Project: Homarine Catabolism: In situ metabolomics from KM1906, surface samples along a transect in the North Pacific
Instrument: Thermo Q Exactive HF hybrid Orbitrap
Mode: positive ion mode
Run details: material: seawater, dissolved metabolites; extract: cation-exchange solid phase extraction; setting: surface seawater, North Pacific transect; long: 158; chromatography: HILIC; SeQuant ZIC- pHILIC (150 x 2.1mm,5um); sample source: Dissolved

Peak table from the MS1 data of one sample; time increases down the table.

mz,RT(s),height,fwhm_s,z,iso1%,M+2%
183.522,112,3.8e4,9,-,-,-
120.081,112,2.9e4,16,-,-,-
158.081,112,2.9e4,8,-,-,-
141.113,113,8.4e4,27,-,-,-
345.168,113,6.8e4,9,-,-,-
122.060,113,6.3e4,11,-,-,-
127.076,113,5.8e4,16,-,-,-
103.076,113,4.1e4,9,-,-,-
184.820,113,4.0e4,10,-,-,-
324.217,113,3.5e4,39,-,-,-
216.066,113,2.5e4,8,-,-,-
270.113,114,5.1e4,7,-,-,-
342.107,114,4.2e4,24,-,-,-
248.222,114,3.4e4,12,-,-,-
180.081,114,3.4e4,8,-,-,-
225.148,114,3.0e4,9,-,-,-
302.185,115,4.9e4,8,-,-,-
150.113,115,4.3e4,6,-,-,-
158.060,116,7.9e4,10,-,-,-
116.071,116,7.5e4,10,-,-,-
62.982,116,7.4e4,22,-,-,-
121.029,116,7.0e4,7,-,-,-
182.060,116,5.1e4,12,-,-,-
248.164,116,3.0e4,5,-,-,-
84.058,116,2.7e4,15,-,-,-
283.175,117,8.7e4,8,-,-,-
238.086,117,7.8e4,27,-,-,-
168.102,117,7.8e4,8,-,-,-
229.155,117,5.0e4,9,-,-,-
105.045,117,4.0e4,27,-,-,-
284.140,117,3.4e4,6,-,-,-
69.045,117,2.8e4,16,-,-,-
264.102,117,2.6e4,7,-,-,-
318.028,117,2.5e4,6,-,-,-
178.086,117,2.2e4,8,-,-,-
154.086,118,8.1e4,10,-,-,-
151.087,118,3.6e4,7,-,-,-
260.186,118,2.8e4,10,-,-,-
209.139,119,5.7e4,5,-,-,-
88.051,119,2.4e4,11,-,-,-
138.113,120,4.1e4,5,-,-,-
192.160,120,2.8e4,5,-,-,-
285.148,120,2.6e4,5,-,-,-
208.087,120,2.3e4,10,-,-,-
224.128,120,2.0e4,7,-,-,-
85.065,121,7.4e4,9,-,-,-
225.110,121,4.8e4,9,-,-,-
148.039,121,2.4e4,6,-,-,-
343.296,122,5.7e4,26,-,-,-
183.055,122,4.1e4,11,-,-,-
150.085,122,3.8e4,13,-,-,-
296.141,122,3.2e4,13,-,-,-
292.212,122,3.1e4,9,-,-,-
131.086,122,3.1e4,5,-,-,-
312.041,122,3.0e4,18,-,-,-
174.091,122,2.8e4,13,-,-,-
388.212,122,1.9e4,9,-,-,-
220.154,122,6.1e4,10,-,-,-
160.097,122,2.3e4,15,-,-,-
289.097,122,2.2e4,15,-,-,-
277.061,123,5.6e4,10,-,-,-
399.109,123,2.7e4,14,-,-,-
106.053,123,2.4e4,12,-,-,-
466.982,124,3.8e4,7,-,-,-
278.196,124,2.7e4,5,-,-,-
490.058,125,6.5e4,7,-,-,-
513.134,125,5.9e4,6,-,-,-
191.111,125,2.7e4,17,-,-,-
248.164,125,2.5e4,6,-,-,-
88.096,125,2.2e4,11,-,-,-
274.213,125,2.1e4,5,-,-,-
186.091,125,2.0e4,4,-,-,-
241.155,126,8.4e4,90,-,-,-
158.071,126,6.1e4,8,-,-,-
452.116,126,5.2e4,5,-,-,-
157.084,126,4.8e4,4,-,-,-
181.134,126,4.0e4,6,-,-,-
301.097,126,3.7e4,17,-,-,-
136.112,126,3.2e4,12,-,-,-
170.154,126,3.0e4,5,-,-,-
101.071,126,2.9e4,15,-,-,-
680.481,126,2.6e4,6,-,-,-
182.139,127,8.7e4,6,-,-,-
189.114,127,7.5e4,8,-,-,-
364.072,127,4.2e4,5,-,-,-
133.105,127,4.1e4,26,-,-,-
440.045,127,3.9e4,4,-,-,-
445.000,127,3.7e4,4,-,-,-
332.186,127,2.5e4,16,-,-,-
127.112,127,2.0e4,8,-,-,-
177.112,128,5.5e4,6,-,-,-
223.977,128,5.0e4,26,-,-,-
274.086,128,4.7e4,11,-,-,-
275.233,128,3.5e4,4,-,-,-
354.099,128,2.8e4,10,-,-,-
216.123,128,2.4e4,10,-,-,-
286.012,129,8.4e4,10,-,-,-
143.118,129,7.1e4,7,-,-,-
262.144,129,2.3e4,16,-,-,-
239.984,130,4.9e4,6,-,-,-
134.090,130,4.8e4,5,-,-,-
237.986,130,4.4e4,7,-,-,-
236.038,130,2.7e4,6,-,-,-
181.026,132,7.5e4,5,-,-,-
200.165,132,7.0e4,10,-,-,-
211.076,132,6.1e4,5,-,-,-
269.959,132,6.1e4,4,-,-,-
182.154,132,6.1e4,7,-,-,-
234.170,132,6.0e4,7,-,-,-
267.961,132,5.6e4,5,-,-,-
162.055,132,4.3e4,7,-,-,-
140.071,132,3.3e4,22,-,-,-
133.076,133,5.5e4,5,-,-,-
196.087,133,5.4e4,15,-,-,-
129.102,133,4.7e4,15,-,-,-
197.079,133,3.8e4,17,-,-,-
256.072,133,3.2e4,4,-,-,-
166.098,133,8.8e4,34,-,-,-
139.087,133,8.6e4,13,-,-,-
171.102,133,7.6e4,11,-,-,-
153.021,133,6.4e4,5,-,-,-
273.102,133,6.1e4,12,-,-,-
271.996,133,5.8e4,5,-,-,-
170.071,133,5.5e4,40,-,-,-
230.970,133,5.2e4,6,-,-,-
173.117,133,5.1e4,5,-,-,-
140.082,133,3.2e4,8,-,-,-
243.055,133,3.2e4,39,-,-,-
244.264,133,3.0e4,21,-,-,-
227.082,134,8.7e4,7,-,-,-
141.091,134,8.6e4,5,-,-,-
195.113,134,7.8e4,6,-,-,-
137.071,134,7.2e4,7,-,-,-
255.076,134,7.0e4,7,-,-,-
229.118,134,6.8e4,4,-,-,-
254.046,134,6.4e4,6,-,-,-
238.050,134,6.3e4,5,-,-,-
275.082,134,6.3e4,5,-,-,-
182.018,134,6.1e4,5,-,-,-
127.087,134,6.1e4,5,-,-,-
264.181,134,5.9e4,7,-,-,-
220.154,134,5.7e4,4,-,-,-
167.082,134,5.6e4,5,-,-,-
197.129,134,5.5e4,6,-,-,-
169.097,134,5.3e4,8,-,-,-
184.097,134,4.9e4,12,-,-,-
225.135,134,4.8e4,8,-,-,-
421.093,134,4.7e4,5,-,-,-
208.097,134,4.7e4,7,-,-,-
173.129,134,4.4e4,11,-,-,-
105.070,134,4.3e4,5,-,-,-
155.082,134,4.2e4,5,-,-,-
236.186,134,4.1e4,4,-,-,-
253.097,134,3.9e4,5,-,-,-
222.113,134,3.8e4,24,-,-,-
181.097,134,3.8e4,15,-,-,-
201.112,134,3.6e4,5,-,-,-
183.113,134,3.6e4,22,-,-,-
149.071,134,3.4e4,8,-,-,-
120.081,134,3.3e4,23,-,-,-
159.102,134,3.0e4,6,-,-,-
157.097,134,2.5e4,21,-,-,-
199.050,135,8.8e4,10,-,-,-
232.155,135,8.6e4,4,-,-,-
211.144,135,8.3e4,5,-,-,-
172.097,135,8.3e4,9,-,-,-
182.118,135,7.9e4,32,-,-,-
172.058,135,7.8e4,3,-,-,-
164.071,135,7.6e4,5,-,-,-
163.050,135,7.5e4,12,-,-,-
267.077,135,7.5e4,5,-,-,-
82.066,135,7.2e4,10,-,-,-
157.086,135,7.0e4,5,-,-,-
204.123,135,6.3e4,7,-,-,-
215.045,135,5.8e4,4,-,-,-
256.166,135,5.8e4,5,-,-,-
204.066,135,5.7e4,4,-,-,-
291.077,135,5.6e4,7,-,-,-
209.129,135,5.6e4,7,-,-,-
228.123,135,5.3e4,5,-,-,-
178.086,135,5.1e4,8,-,-,-
240.078,135,5.1e4,4,-,-,-
212.128,135,5.0e4,5,-,-,-
211.108,135,4.9e4,5,-,-,-
346.175,135,4.8e4,12,-,-,-
158.081,135,4.8e4,29,-,-,-
329.280,135,4.6e4,45,-,-,-
180.066,135,4.3e4,5,-,-,-
245.150,135,4.2e4,5,-,-,-
187.087,135,4.2e4,5,-,-,-
128.071,135,4.1e4,21,-,-,-
216.123,135,4.1e4,4,-,-,-
157.170,135,4.0e4,16,-,-,-
141.102,135,3.9e4,15,-,-,-
221.071,135,3.9e4,13,-,-,-
315.158,135,3.9e4,6,-,-,-
292.061,135,3.7e4,13,-,-,-
289.097,135,3.5e4,6,-,-,-
129.091,135,3.3e4,27,-,-,-
192.102,135,3.0e4,11,-,-,-
